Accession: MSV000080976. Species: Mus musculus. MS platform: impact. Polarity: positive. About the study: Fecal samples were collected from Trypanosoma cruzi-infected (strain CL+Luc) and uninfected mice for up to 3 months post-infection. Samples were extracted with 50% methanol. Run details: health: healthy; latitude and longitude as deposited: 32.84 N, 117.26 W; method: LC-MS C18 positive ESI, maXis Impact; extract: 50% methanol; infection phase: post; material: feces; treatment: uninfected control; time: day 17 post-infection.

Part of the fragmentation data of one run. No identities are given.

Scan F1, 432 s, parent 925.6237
- 131.0755  1
- 677.9767  1
- 789.9872  2
- 922.0095  100
- 923.0126  31
- 924.0132  5

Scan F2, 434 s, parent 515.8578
- 95.0897  21
- 103.0450  20
- 109.1066  35
- 228.1467  19
- 274.1425  36
- 303.1856  14
- 317.1616  23
- 353.1994  16
- 375.1996  20
- 448.2902  14
- 482.3230  20
- 489.3328  17
- 491.2819  18
- 494.8510  16
- 513.3440  100
- 514.3161  23

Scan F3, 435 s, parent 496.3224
- 86.1025  33
- 95.0922  27
- 116.0750  56
- 117.0957  32
- 131.0732  25
- 149.1369  26
- 151.0794  27
- 155.0139  62
- 203.1789  23
- 313.2039  30
- 331.1775  30
- 331.2082  21
- 331.2600  27
- 371.2173  23
- 389.2198  78
- 431.2389  21
- 447.2684  47
- 467.3098  100
- 467.8114  42
- 487.3221  23
- 493.3139  58
- 494.3501  42

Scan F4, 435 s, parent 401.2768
- 95.0895  4
- 107.0918  4
- 109.1063  3
- 119.0902  3
- 123.0846  4
- 135.1218  9
- 137.0642  10
- 147.1208  6
- 151.0793  100
- 152.0840  7
- 153.0937  3
- 159.1200  3
- 161.1359  5
- 163.0792  3
- 176.0833  3
- 177.0937  9
- 177.1325  3
- 191.1107  41
- 201.1646  3
- 203.1088  3
- 205.1268  17
- 401.2768  4

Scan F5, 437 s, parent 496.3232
- 86.1017  17
- 98.9884  26
- 99.0857  18
- 117.0603  17
- 117.0967  31
- 135.1212  27
- 145.1063  14
- 155.0129  100
- 157.1081  17
- 165.0976  19
- 184.0780  20
- 232.1210  17
- 233.1795  17
- 331.2144  16
- 389.2178  46
- 447.2586  31
- 467.3096  67
- 467.8078  44
- 487.3195  17
- 493.2928  52
- 493.3466  21
- 494.3085  35

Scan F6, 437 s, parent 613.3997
- 103.0797  9
- 117.0966  13
- 131.0753  85
- 133.0930  8
- 137.0639  9
- 175.1377  7
- 189.1174  8
- 201.0993  6
- 230.1199  6
- 233.1783  6
- 247.1552  6
- 288.1622  7
- 385.2170  6
- 441.3382  8
- 443.2684  7
- 461.2738  7
- 577.3755  100
- 577.8788  59
- 578.3814  34
- 578.8806  7
- 611.3615  7
- 611.4315  7

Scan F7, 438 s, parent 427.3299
- 107.0901  4
- 109.1069  3
- 123.0845  4
- 123.1215  3
- 135.0842  3
- 135.1218  8
- 149.0999  3
- 149.1361  3
- 151.0795  100
- 152.0832  13
- 153.1312  4
- 161.0999  3
- 165.0948  6
- 175.1147  5
- 177.0953  6
- 191.1102  20
- 192.1134  3
- 205.1272  9
- 321.2104  3
- 339.2228  9
- 357.2336  9
- 375.2409  4

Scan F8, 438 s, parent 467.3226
- 135.1222  4
- 149.0998  7
- 151.0799  11
- 167.1151  4
- 172.0559  3
- 173.0617  3
- 176.1214  3
- 194.1308  7
- 317.2472  100
- 318.2522  28
- 339.2275  4
- 357.2409  4
- 464.3037  6
- 465.2479  4
- 465.2987  26

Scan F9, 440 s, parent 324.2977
- 62.0670  20
- 67.0613  21
- 79.0609  20
- 81.0753  67
- 91.0606  17
- 93.0754  26
- 95.0905  99
- 97.1068  12
- 105.0752  17
- 107.0905  24
- 109.1061  53
- 119.0911  15
- 121.1061  17
- 123.1224  18
- 133.1056  29
- 135.1208  21
- 137.1376  17
- 147.1201  17
- 161.1364  16
- 293.2127  11
- 306.2816  100
- 307.2664  33

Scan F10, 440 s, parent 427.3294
- 95.0905  3
- 109.1055  4
- 123.0841  4
- 133.1066  3
- 135.1207  5
- 147.1214  4
- 149.1367  2
- 151.0798  100
- 152.0827  7
- 165.0961  6
- 175.1163  2
- 177.0945  4
- 191.1106  20
- 192.1130  4
- 203.1101  2
- 203.1836  3
- 205.1262  11
- 217.1255  2
- 321.2154  2
- 339.2219  10
- 340.2298  2
- 357.2345  8

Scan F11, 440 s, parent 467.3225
- 81.0757  6
- 149.1010  16
- 151.0803  9
- 152.0842  5
- 295.1658  6
- 317.2473  100
- 318.2503  21
- 362.2360  5
- 451.2935  4
- 465.3003  57

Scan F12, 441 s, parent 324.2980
- 62.0669  17
- 67.0605  30
- 69.0758  12
- 79.0600  22
- 81.0756  83
- 83.0911  13
- 91.0595  17
- 93.0752  26
- 95.0908  100
- 105.0748  16
- 107.0909  20
- 109.1060  49
- 119.0904  19
- 121.1053  20
- 123.1215  17
- 133.1056  21
- 135.1209  12
- 147.1210  16
- 161.1371  15
- 263.2411  10
- 306.2820  78
- 307.2680  22

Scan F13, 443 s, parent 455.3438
- 107.0886  8
- 115.0415  100
- 119.0869  10
- 121.1048  11
- 123.1198  13
- 135.1218  11
- 147.1204  11
- 149.1368  9
- 151.0786  12
- 161.1370  11
- 165.0943  9
- 363.2910  27
- 453.2671  18

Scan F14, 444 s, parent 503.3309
- 81.0378  3
- 99.0844  3
- 109.1083  3
- 117.0951  5
- 131.0754  19
- 164.0412  3
- 192.0513  5
- 194.1112  3
- 201.1018  6
- 230.1208  7
- 259.1430  3
- 288.1632  3
- 327.1781  3
- 438.2857  3
- 461.2666  4
- 467.3098  100
- 467.7485  3
- 467.8140  66
- 468.3141  26
- 468.8181  6
- 500.3796  13
- 501.3459  10

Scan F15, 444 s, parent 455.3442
- 95.0901  14
- 107.0903  13
- 109.1065  7
- 115.0412  100
- 121.1076  10
- 123.1208  12
- 133.1049  8
- 149.0977  8
- 149.1353  7
- 159.1201  7
- 161.1357  8
- 165.0945  14
- 173.1353  7
- 189.0950  8
- 189.1690  6
- 203.1797  6
- 213.1672  7
- 247.1745  8
- 293.2249  5
- 363.2877  9
- 364.2905  6
- 453.2675  9

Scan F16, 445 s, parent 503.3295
- 103.0807  6
- 121.1069  4
- 122.0323  7
- 131.0743  17
- 135.1219  4
- 165.0950  3
- 174.0912  3
- 181.0852  5
- 192.0491  6
- 201.0986  4
- 230.1211  6
- 331.2129  4
- 389.2545  4
- 403.2357  5
- 467.2339  3
- 467.3112  100
- 467.8123  61
- 468.3111  21
- 468.8152  5
- 500.3348  5
- 500.3839  7
- 501.3550  15

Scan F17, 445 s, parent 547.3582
- 87.0499  37
- 99.0860  46
- 103.0451  74
- 115.0811  34
- 117.0962  97
- 175.1351  61
- 184.0762  62
- 233.1768  34
- 236.0758  39
- 294.1172  46
- 313.2014  39
- 317.1614  46
- 322.1121  37
- 375.2001  100
- 433.2382  71
- 487.2863  47
- 491.2837  83
- 511.3366  32
- 511.8462  34
- 518.3384  59
- 518.8451  40
- 545.3475  42

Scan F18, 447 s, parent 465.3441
- 95.0920  47
- 109.1041  35
- 149.1008  100
- 151.0790  49
- 161.1379  33
- 163.1523  36
- 165.0606  36
- 165.0948  81
- 175.1497  46
- 189.1330  60
- 191.1095  33
- 193.1245  33
- 215.1848  30
- 257.2330  38
- 294.3198  33
- 317.2438  36
- 381.2778  60
- 427.3587  56
- 463.3044  48

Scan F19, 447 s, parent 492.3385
- 98.9865  13
- 103.0801  21
- 107.0886  14
- 131.0746  100
- 135.1252  13
- 155.0154  19
- 165.0949  15
- 215.1435  12
- 327.1839  29
- 331.2132  20
- 403.2275  19

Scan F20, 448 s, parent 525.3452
- 59.0586  4
- 95.0903  4
- 99.0848  5
- 104.1122  20
- 117.0587  6
- 117.0953  10
- 175.1384  6
- 184.0768  100
- 185.0761  4
- 258.1116  4
- 331.1711  8
- 341.3087  13
- 389.2202  4
- 447.2567  4
- 489.3254  9
- 489.8276  6
- 496.3318  12
- 496.8355  9
- 497.3283  5
- 506.3680  4
- 522.3446  4
- 523.2717  3

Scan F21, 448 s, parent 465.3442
- 93.0734  7
- 123.1220  7
- 136.0817  7
- 147.1189  7
- 149.1027  13
- 159.1231  10
- 165.0575  8
- 165.0950  100
- 166.1002  17
- 175.1198  9
- 189.1334  9
- 203.1226  7
- 203.1802  8
- 381.2874  10
- 427.3570  13
- 463.3073  11

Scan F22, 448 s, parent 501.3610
- 87.0489  1
- 108.0910  2
- 117.0952  2
- 131.0745  3
- 175.1373  2
- 230.1175  2
- 433.1957  1
- 467.3106  13
- 467.8129  8
- 468.3082  3
- 498.3551  2
- 499.2643  1
- 499.3341  14
- 499.3768  28
- 501.3557  100

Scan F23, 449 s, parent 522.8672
- 99.0851  8
- 104.1129  23
- 117.0594  8
- 117.0961  11
- 125.0020  5
- 175.1387  9
- 184.0767  100
- 313.1717  5
- 313.1995  6
- 331.1733  5
- 341.3046  6
- 371.2373  5
- 389.2174  20
- 447.2594  9
- 447.2988  6
- 496.3295  17
- 496.8367  9
- 505.3007  11
- 506.3601  5
- 519.9944  4
- 521.2860  5
- 521.3448  4

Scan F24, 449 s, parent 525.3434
- 86.1022  1
- 104.1122  5
- 117.0608  2
- 117.0968  3
- 125.0045  1
- 184.0781  17
- 185.0787  1
- 313.2019  2
- 331.1759  1
- 341.3053  1
- 342.3131  1
- 389.2158  1
- 429.2814  1
- 447.2612  2
- 447.3000  1
- 487.3216  1
- 496.3321  3
- 496.8354  2
- 497.3360  1
- 505.3036  2
- 523.2811  1
- 525.3357  100

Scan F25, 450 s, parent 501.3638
- 87.0493  1
- 123.1215  1
- 131.0736  2
- 165.0981  1
- 175.1332  1
- 413.3075  3
- 467.3104  7
- 467.8098  5
- 468.3157  2
- 498.3704  2
- 499.3296  6
- 499.3788  16
- 501.3566  100

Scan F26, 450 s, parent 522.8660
- 104.1099  14
- 117.0602  17
- 117.0956  30
- 175.1345  19
- 184.0777  100
- 185.0811  13
- 255.1594  8
- 273.1332  10
- 331.1684  10
- 341.3046  10
- 383.1848  9
- 389.2120  26
- 389.2558  8
- 447.2539  22
- 481.3664  8
- 496.3342  38
- 496.8353  19
- 505.3024  17
- 506.3607  8
- 519.6778  9
- 520.3469  8
- 521.3230  8

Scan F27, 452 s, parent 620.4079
- 89.0648  7
- 103.0790  12
- 117.0964  18
- 131.0752  100
- 132.0778  6
- 165.0934  18
- 189.1149  8
- 201.0997  8
- 230.1178  8
- 259.1407  11
- 353.2010  13
- 371.2194  12
- 475.9897  7
- 477.9963  10
- 484.2512  6
- 540.0043  23
- 558.0176  9
- 584.3848  91
- 584.8853  79
- 585.3862  20
- 617.4061  6
- 618.4466  7

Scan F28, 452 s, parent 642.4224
- 103.0802  4
- 117.0962  12
- 131.0758  22
- 133.0930  3
- 141.0224  3
- 165.0955  100
- 166.0985  9
- 175.1374  6
- 199.0247  8
- 277.2207  3
- 279.2324  5
- 297.2442  3
- 327.1839  4
- 429.3774  6
- 469.3665  89
- 470.3704  20
- 606.3964  14
- 606.8979  15
- 607.4029  8
- 607.9048  5
- 613.4037  5
- 639.3511  3

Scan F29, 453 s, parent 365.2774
- 91.0581  6
- 111.0508  6
- 123.0488  100
- 124.0527  7
- 137.0618  7
- 167.0367  6
- 221.0851  9
- 333.2435  16
- 363.2868  14

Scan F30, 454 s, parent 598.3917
- 95.0907  9
- 103.0436  8
- 103.0807  16
- 115.0792  9
- 117.0954  43
- 131.0746  69
- 175.1392  22
- 230.1222  8
- 233.1824  8
- 279.2325  11
- 361.1876  8
- 389.2549  12
- 419.2245  11
- 457.3294  8
- 462.2685  9
- 562.3748  100
- 562.8760  62
- 563.3763  31
- 569.3758  9
- 569.8773  11
- 595.2835  8
- 595.3625  13
